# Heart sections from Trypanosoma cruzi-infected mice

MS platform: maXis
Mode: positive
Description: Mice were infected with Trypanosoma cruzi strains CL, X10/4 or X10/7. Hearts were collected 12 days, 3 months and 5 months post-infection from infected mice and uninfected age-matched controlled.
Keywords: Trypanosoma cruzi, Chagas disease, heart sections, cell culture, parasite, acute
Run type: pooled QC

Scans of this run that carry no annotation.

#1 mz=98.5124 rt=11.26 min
Mz:84.0045 relInt:21
Mz:86.9797 relInt:22
Mz:87.0059 relInt:30
Mz:87.0646 relInt:6
Mz:96.0100 relInt:100

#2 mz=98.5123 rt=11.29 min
Mz:75.9450 relInt:13
Mz:84.0027 relInt:18
Mz:84.0679 relInt:6
Mz:87.0043 relInt:100
Mz:87.9665 relInt:15
Mz:89.9503 relInt:8
Mz:90.9472 relInt:50
Mz:92.8926 relInt:10
Mz:93.8594 relInt:6
Mz:96.0092 relInt:98

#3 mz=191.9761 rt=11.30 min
Mz:105.9668 relInt:9
Mz:107.9282 relInt:13
Mz:109.1025 relInt:10
Mz:111.9726 relInt:13
Mz:123.9630 relInt:100
Mz:131.9679 relInt:13
Mz:134.9632 relInt:11
Mz:146.9995 relInt:17
Mz:150.9714 relInt:12
Mz:162.8798 relInt:12

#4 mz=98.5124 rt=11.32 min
Mz:74.9525 relInt:9
Mz:77.9995 relInt:11
Mz:84.0018 relInt:22
Mz:87.0025 relInt:94
Mz:90.9465 relInt:51
Mz:96.0092 relInt:100

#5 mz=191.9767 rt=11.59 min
Mz:100.9306 relInt:13
Mz:102.9489 relInt:9
Mz:116.9643 relInt:22
Mz:121.9647 relInt:17
Mz:122.9612 relInt:12
Mz:123.9659 relInt:100
Mz:150.9825 relInt:12
Mz:154.9662 relInt:12
Mz:167.9795 relInt:12
Mz:169.9673 relInt:10

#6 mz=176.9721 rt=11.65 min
Mz:89.9393 relInt:39
Mz:90.9475 relInt:100
Mz:97.0076 relInt:50
Mz:106.9940 relInt:22
Mz:108.9564 relInt:26
Mz:114.9709 relInt:19
Mz:125.0017 relInt:17
Mz:125.9623 relInt:44
Mz:153.9538 relInt:19
Mz:158.9717 relInt:20

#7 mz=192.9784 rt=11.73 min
Mz:84.9578 relInt:13
Mz:88.9700 relInt:14
Mz:90.9504 relInt:18
Mz:123.9656 relInt:100
Mz:135.0411 relInt:17
Mz:136.9402 relInt:14
Mz:139.0183 relInt:14
Mz:147.9743 relInt:18
Mz:165.0124 relInt:14
Mz:168.9481 relInt:13

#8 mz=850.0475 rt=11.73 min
Mz:232.9245 relInt:10
Mz:245.9396 relInt:20
Mz:246.9187 relInt:8
Mz:248.9140 relInt:12
Mz:317.9340 relInt:9
Mz:563.9659 relInt:10
Mz:675.9746 relInt:16
Mz:808.0033 relInt:100
Mz:809.0022 relInt:19
Mz:850.0479 relInt:10

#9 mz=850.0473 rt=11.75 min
Mz:245.9295 relInt:15
Mz:299.9359 relInt:12
Mz:319.9311 relInt:9
Mz:359.9518 relInt:14
Mz:431.9463 relInt:15
Mz:563.9683 relInt:11
Mz:675.9765 relInt:12
Mz:808.0039 relInt:100
Mz:809.0121 relInt:21
Mz:850.0450 relInt:13

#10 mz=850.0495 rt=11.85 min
Mz:175.9925 relInt:10
Mz:212.9170 relInt:11
Mz:248.9180 relInt:10
Mz:317.9383 relInt:11
Mz:359.9477 relInt:9
Mz:431.9490 relInt:9
Mz:573.7152 relInt:10
Mz:675.9751 relInt:21
Mz:807.9996 relInt:100
Mz:809.0004 relInt:21

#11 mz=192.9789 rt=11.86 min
Mz:82.9351 relInt:19
Mz:90.9483 relInt:40
Mz:97.0998 relInt:15
Mz:107.9610 relInt:16
Mz:116.9631 relInt:14
Mz:123.9641 relInt:100
Mz:134.9704 relInt:14
Mz:148.9930 relInt:13
Mz:168.9156 relInt:16
Mz:182.9312 relInt:16

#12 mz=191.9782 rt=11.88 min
Mz:102.9697 relInt:26
Mz:105.0457 relInt:20
Mz:116.9612 relInt:34
Mz:121.9666 relInt:18
Mz:123.9639 relInt:100
Mz:133.9615 relInt:30
Mz:137.0096 relInt:17
Mz:146.9789 relInt:25
Mz:150.9698 relInt:17
Mz:167.9608 relInt:29

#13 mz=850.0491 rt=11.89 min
Mz:243.9382 relInt:10
Mz:245.9347 relInt:9
Mz:248.9193 relInt:10
Mz:266.9275 relInt:11
Mz:319.9370 relInt:17
Mz:563.9630 relInt:9
Mz:655.9891 relInt:10
Mz:675.9750 relInt:19
Mz:808.0021 relInt:100
Mz:808.9993 relInt:18

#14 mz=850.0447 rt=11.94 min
Mz:245.9378 relInt:8
Mz:266.9258 relInt:16
Mz:319.9340 relInt:15
Mz:359.9491 relInt:12
Mz:655.9818 relInt:8
Mz:675.9770 relInt:22
Mz:694.0008 relInt:9
Mz:808.0031 relInt:100
Mz:809.0201 relInt:12
Mz:850.0415 relInt:11

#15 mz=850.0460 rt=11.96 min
Mz:175.9876 relInt:12
Mz:185.9486 relInt:8
Mz:245.9343 relInt:15
Mz:248.9244 relInt:14
Mz:317.9375 relInt:8
Mz:431.9628 relInt:12
Mz:675.9790 relInt:25
Mz:693.9943 relInt:8
Mz:808.0010 relInt:100
Mz:809.0184 relInt:15

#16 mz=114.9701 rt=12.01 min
Mz:74.9364 relInt:9
Mz:90.9475 relInt:100
Mz:91.9487 relInt:12
Mz:100.9441 relInt:11
Mz:108.9608 relInt:17

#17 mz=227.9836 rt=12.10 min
Mz:90.9499 relInt:47
Mz:100.9436 relInt:26
Mz:108.9588 relInt:43
Mz:113.9614 relInt:100
Mz:118.9392 relInt:34
Mz:136.9553 relInt:56
Mz:163.9391 relInt:35
Mz:164.9505 relInt:27
Mz:181.9495 relInt:31
Mz:186.9546 relInt:34

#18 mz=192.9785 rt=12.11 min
Mz:82.9349 relInt:12
Mz:82.9821 relInt:13
Mz:90.9473 relInt:18
Mz:107.0490 relInt:39
Mz:123.9652 relInt:100
Mz:134.9452 relInt:12
Mz:134.9730 relInt:29
Mz:147.9615 relInt:13
Mz:164.9838 relInt:12
Mz:182.9817 relInt:13

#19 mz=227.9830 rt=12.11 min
Mz:90.9486 relInt:50
Mz:107.9498 relInt:28
Mz:113.9654 relInt:100
Mz:114.9696 relInt:35
Mz:118.9447 relInt:23
Mz:125.9599 relInt:38
Mz:128.9430 relInt:23
Mz:136.9527 relInt:40
Mz:144.9668 relInt:24
Mz:181.9490 relInt:29

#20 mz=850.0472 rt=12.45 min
Mz:185.9506 relInt:11
Mz:246.9170 relInt:10
Mz:337.9445 relInt:9
Mz:339.9355 relInt:9
Mz:431.9496 relInt:12
Mz:543.9567 relInt:9
Mz:675.9783 relInt:18
Mz:807.9993 relInt:100
Mz:809.0034 relInt:21
Mz:850.0457 relInt:9

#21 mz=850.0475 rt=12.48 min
Mz:154.9978 relInt:16
Mz:244.9279 relInt:10
Mz:245.9359 relInt:50
Mz:359.9477 relInt:16
Mz:451.9539 relInt:10
Mz:563.9642 relInt:9
Mz:693.9789 relInt:9
Mz:807.9995 relInt:100
Mz:809.0049 relInt:15
Mz:850.0574 relInt:20

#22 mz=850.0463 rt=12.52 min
Mz:153.0008 relInt:8
Mz:236.9608 relInt:8
Mz:245.9371 relInt:21
Mz:319.9308 relInt:17
Mz:431.9513 relInt:8
Mz:543.9583 relInt:11
Mz:675.9738 relInt:23
Mz:808.0072 relInt:100
Mz:809.0067 relInt:16
Mz:850.0435 relInt:9
